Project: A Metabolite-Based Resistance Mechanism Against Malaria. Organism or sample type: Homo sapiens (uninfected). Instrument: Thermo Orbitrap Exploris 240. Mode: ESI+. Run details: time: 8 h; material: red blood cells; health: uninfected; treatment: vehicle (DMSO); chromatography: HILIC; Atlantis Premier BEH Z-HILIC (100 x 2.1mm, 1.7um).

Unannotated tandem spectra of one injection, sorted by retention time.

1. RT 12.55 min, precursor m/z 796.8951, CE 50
Ion m/z, RA
3088.7595, 100
2915.7590, 100
1684.3981, 79
1587.3148, 79
1578.4031, 88

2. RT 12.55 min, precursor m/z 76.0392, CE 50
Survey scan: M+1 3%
Ion m/z, RA
76.0392, 91
66.7088, 100

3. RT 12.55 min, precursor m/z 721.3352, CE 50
Ion m/z, RA
244.2907, 78
110.0721, 100
92.3375, 72
89.2356, 69

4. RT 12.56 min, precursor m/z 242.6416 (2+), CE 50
Ion m/z, RA
351.2401, 12
306.2195, 36
240.1716, 44
197.6445, 17
175.1350, 15
161.7064, 11
154.1136, 12
153.6137, 16
135.7231, 13
134.0450, 18
128.1076, 23
88.0395, 52
84.0806, 100
81.8632, 14
74.1934, 12
74.0238, 26
67.0541, 23
58.0651, 75

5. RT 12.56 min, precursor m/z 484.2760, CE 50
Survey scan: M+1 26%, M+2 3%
Ion m/z, RA
484.2760, 79
324.8204, 24
84.0808, 54
58.0651, 100

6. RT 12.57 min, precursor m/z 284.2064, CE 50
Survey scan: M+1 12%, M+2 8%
Ion m/z, RA
228.4271, 100
90.9878, 77
86.6281, 69
78.6856, 65
60.8865, 86

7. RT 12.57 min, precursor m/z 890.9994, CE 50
Ion m/z, RA
868.7924, 100
658.8638, 87
647.5438, 89
593.3502, 88

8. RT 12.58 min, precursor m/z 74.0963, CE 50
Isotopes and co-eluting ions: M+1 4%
Ion m/z, RA
74.0964, 100
46.0651, 11

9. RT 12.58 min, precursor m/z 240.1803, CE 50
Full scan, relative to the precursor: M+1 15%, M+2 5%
Ion m/z, RA
149.9224, 95
149.9072, 99
133.0578, 90
87.9967, 100
79.0009, 89

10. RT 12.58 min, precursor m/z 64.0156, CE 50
Ion m/z, RA
40.2850, 100

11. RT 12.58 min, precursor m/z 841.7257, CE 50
Ion m/z, RA
795.4126, 75
767.4603, 100
499.2143, 70

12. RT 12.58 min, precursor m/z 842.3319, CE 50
Ion m/z, RA
238.5589, 37
228.7053, 34
129.1030, 44
110.0718, 100

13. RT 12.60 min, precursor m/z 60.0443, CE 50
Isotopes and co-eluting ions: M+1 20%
Ion m/z, RA
60.0443, 100
43.0178, 38
42.0337, 1

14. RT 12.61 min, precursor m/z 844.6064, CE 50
Ion m/z, RA
743.3481, 94
576.4601, 100

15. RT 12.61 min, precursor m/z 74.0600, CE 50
Ion m/z, RA
74.0603, 6
46.0651, 100

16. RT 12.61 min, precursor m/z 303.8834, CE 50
Ion m/z, RA
212.2368, 25
154.9796, 5
91.0542, 100
58.0651, 37

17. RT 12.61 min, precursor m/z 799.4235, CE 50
Ion m/z, RA
429.5116, 30
271.7236, 26
189.8273, 29
129.1017, 33
120.0804, 51
110.0712, 100
87.0126, 26
84.0807, 79

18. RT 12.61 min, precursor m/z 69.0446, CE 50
Ion m/z, RA
69.0448, 100
40.2109, 15

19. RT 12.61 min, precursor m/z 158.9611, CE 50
Ion m/z, RA
113.6283, 47
72.0809, 100
71.4454, 54
57.0688, 57
48.2044, 49
48.0657, 43
47.3789, 51
46.3695, 45
44.4208, 50
42.6172, 53

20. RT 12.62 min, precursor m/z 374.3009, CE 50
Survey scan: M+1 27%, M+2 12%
Ion m/z, RA
270.9468, 92
155.9230, 86
120.2080, 96
108.8096, 100
100.8141, 89
78.6047, 95

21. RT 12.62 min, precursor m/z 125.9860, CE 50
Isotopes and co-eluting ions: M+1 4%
Ion m/z, RA
108.0446, 100
92.0165, 52
85.9209, 53
84.9598, 100

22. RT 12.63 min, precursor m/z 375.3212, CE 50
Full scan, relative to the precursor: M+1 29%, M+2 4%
Ion m/z, RA
115.3614, 87
95.2758, 100
64.4855, 83
59.8901, 85

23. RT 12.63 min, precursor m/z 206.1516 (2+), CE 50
Ion m/z, RA
281.0213, 17
206.1511, 100
144.0177, 14
142.9615, 16
134.8895, 16
92.3304, 17
84.0811, 32
77.3851, 14
58.0652, 41

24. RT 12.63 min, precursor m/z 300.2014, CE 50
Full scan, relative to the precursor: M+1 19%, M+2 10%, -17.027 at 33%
Ion m/z, RA
246.6076, 80
240.3139, 85
233.0891, 87
217.2336, 81
141.2751, 81
126.4144, 84
122.4027, 88
101.2385, 100
99.6327, 82
99.4541, 83
63.2958, 97
58.8298, 80

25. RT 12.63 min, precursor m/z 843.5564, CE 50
Ion m/z, RA
823.4359, 100
800.0682, 81
721.6064, 86
674.7825, 78
672.5623, 96
664.9716, 83
654.8640, 96
647.1895, 73
642.2081, 83
638.5522, 94
611.9230, 68
583.7344, 88
575.6916, 82
557.3000, 77
542.0337, 77
527.6943, 91
526.6758, 77
472.8484, 77
459.2866, 73
428.8711, 65
403.8046, 83
400.7521, 87

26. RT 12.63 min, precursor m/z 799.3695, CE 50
Ion m/z, RA
239.1259, 27
129.1023, 45
117.0259, 31
110.0714, 100
86.0963, 49
84.0808, 49

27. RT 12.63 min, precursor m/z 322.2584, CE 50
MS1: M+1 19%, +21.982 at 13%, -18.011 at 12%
Ion m/z, RA
168.3237, 97
168.3065, 100
154.3737, 93
144.3028, 86
90.3267, 96
76.0880, 86

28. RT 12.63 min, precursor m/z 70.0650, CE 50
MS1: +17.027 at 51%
Ion m/z, RA
70.0652, 100
66.1126, 19

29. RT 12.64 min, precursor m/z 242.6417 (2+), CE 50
Ion m/z, RA
404.5844, 62
270.2939, 50
240.1725, 64
102.8793, 45
96.7015, 45
95.3495, 50
84.0808, 100
76.8484, 46
61.5483, 58

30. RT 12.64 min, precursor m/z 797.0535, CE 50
Ion m/z, RA
647.1402, 100
435.7523, 92
408.1923, 91

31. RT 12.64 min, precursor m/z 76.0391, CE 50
Ion m/z, RA
60.8016, 100

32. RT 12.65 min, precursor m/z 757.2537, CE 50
Ion m/z, RA
694.9721, 89
671.1314, 84
654.3456, 74
575.7009, 85
489.9569, 100
486.9426, 88
451.8751, 76
449.2175, 91

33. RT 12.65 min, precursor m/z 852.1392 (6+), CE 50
Ion m/z, RA
474.9402, 94
468.1577, 98
425.7593, 100

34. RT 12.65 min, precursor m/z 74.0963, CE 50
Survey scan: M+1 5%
Ion m/z, RA
74.0964, 100
46.0651, 10

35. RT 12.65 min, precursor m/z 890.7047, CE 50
Ion m/z, RA
786.4229, 100
407.8503, 88

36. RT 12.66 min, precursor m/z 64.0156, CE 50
Ion m/z, RA
51.7428, 72
45.5965, 100

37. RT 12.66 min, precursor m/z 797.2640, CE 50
Ion m/z, RA
654.3638, 100

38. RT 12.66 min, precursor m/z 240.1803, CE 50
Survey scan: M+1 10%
Ion m/z, RA
235.8122, 83
131.3338, 79
106.0645, 100
83.2994, 84
66.1794, 75
64.6572, 74
64.3284, 81
63.8137, 83
59.1526, 98
53.9815, 78
50.2074, 74

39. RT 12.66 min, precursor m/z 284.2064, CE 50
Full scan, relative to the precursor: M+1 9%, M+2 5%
Ion m/z, RA
224.4254, 100
58.6170, 90

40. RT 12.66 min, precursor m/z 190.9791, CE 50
Ion m/z, RA
173.3394, 92
156.3582, 78
109.4944, 92
105.9633, 100
85.3722, 71

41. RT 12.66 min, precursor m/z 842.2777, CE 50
Ion m/z, RA
721.0944, 26
567.8309, 25
462.7908, 28
129.1030, 34
120.0806, 32
110.0714, 100

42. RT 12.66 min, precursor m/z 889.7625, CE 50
Ion m/z, RA
135.0753, 31
129.1029, 45
123.0179, 29
110.0717, 100

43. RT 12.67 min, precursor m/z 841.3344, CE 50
Ion m/z, RA
767.4394, 100

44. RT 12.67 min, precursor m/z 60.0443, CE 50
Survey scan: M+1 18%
Ion m/z, RA
60.0443, 100
43.0178, 37
42.0337, 2

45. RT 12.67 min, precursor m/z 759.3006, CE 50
Ion m/z, RA
129.1017, 69
110.0712, 100
91.0539, 50
86.0960, 67

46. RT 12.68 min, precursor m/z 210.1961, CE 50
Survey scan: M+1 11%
Ion m/z, RA
201.8141, 85
139.1231, 100
135.9708, 100
101.9525, 77

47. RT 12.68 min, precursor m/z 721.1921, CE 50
Ion m/z, RA
347.9989, 69
129.1018, 71
110.0716, 100
96.9404, 61

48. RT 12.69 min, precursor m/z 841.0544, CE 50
Ion m/z, RA
825.6219, 100
497.7472, 79

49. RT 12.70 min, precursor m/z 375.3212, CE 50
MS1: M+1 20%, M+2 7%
Ion m/z, RA
204.3929, 78
176.3865, 100
133.5662, 69
115.2318, 83
107.1325, 71
93.6257, 77

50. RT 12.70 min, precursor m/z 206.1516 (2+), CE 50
Ion m/z, RA
206.1529, 100
162.7802, 24
115.4985, 23
84.0812, 34
73.4825, 26
72.4456, 25
71.0576, 29
58.0652, 48

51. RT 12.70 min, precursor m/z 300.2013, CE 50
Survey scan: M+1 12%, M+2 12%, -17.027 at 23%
Ion m/z, RA
128.2090, 98
120.4626, 86
109.8658, 83
89.0759, 98
71.2328, 100

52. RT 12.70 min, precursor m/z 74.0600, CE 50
Ion m/z, RA
74.0600, 5
46.0651, 100

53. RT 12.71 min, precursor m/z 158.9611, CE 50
Ion m/z, RA
155.5378, 65
72.0812, 100
59.5751, 87

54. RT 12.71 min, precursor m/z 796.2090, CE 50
Ion m/z, RA
325.2336, 100
137.0604, 92
122.3997, 88
95.0064, 92

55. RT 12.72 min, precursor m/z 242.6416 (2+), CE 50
Ion m/z, RA
228.4369, 97
228.4114, 89
173.6713, 86
73.6875, 94
71.2843, 100

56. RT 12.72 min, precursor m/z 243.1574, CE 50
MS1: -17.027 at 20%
Ion m/z, RA
197.8185, 88
118.7930, 93
84.0441, 99
75.3594, 100
66.1932, 84
66.0743, 85
65.4801, 90
60.5002, 92

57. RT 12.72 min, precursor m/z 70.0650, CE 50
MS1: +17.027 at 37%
Ion m/z, RA
70.0651, 100
40.3755, 18

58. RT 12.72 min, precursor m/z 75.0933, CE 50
Ion m/z, RA
63.7143, 30
57.3397, 38
51.7293, 25
47.6316, 28
47.0684, 82
46.0967, 29
46.0651, 100
41.3081, 28

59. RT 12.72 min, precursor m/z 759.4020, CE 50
Ion m/z, RA
198.0581, 36
150.9175, 34
110.0714, 100
86.0964, 40
84.0810, 61

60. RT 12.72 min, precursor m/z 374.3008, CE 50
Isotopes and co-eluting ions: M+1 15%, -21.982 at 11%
Ion m/z, RA
352.7935, 100
248.8714, 84
54.7818, 82

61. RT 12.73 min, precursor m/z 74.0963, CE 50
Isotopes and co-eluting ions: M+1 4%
Ion m/z, RA
74.0964, 100
46.0651, 11

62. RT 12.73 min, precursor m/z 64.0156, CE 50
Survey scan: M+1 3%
Ion m/z, RA
61.5284, 66
58.8332, 80
56.0625, 67
52.9070, 66
52.3617, 70
51.8761, 68
51.8582, 67
51.3403, 74
50.8682, 82
47.3708, 75
46.7179, 75
46.0870, 68
46.0052, 65
45.8928, 70
44.8998, 65
44.7946, 67
43.0090, 59
42.6521, 71
42.4211, 100
41.1704, 67
41.0311, 60
40.9152, 59

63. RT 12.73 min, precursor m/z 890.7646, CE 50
Ion m/z, RA
654.3594, 100
424.1915, 77
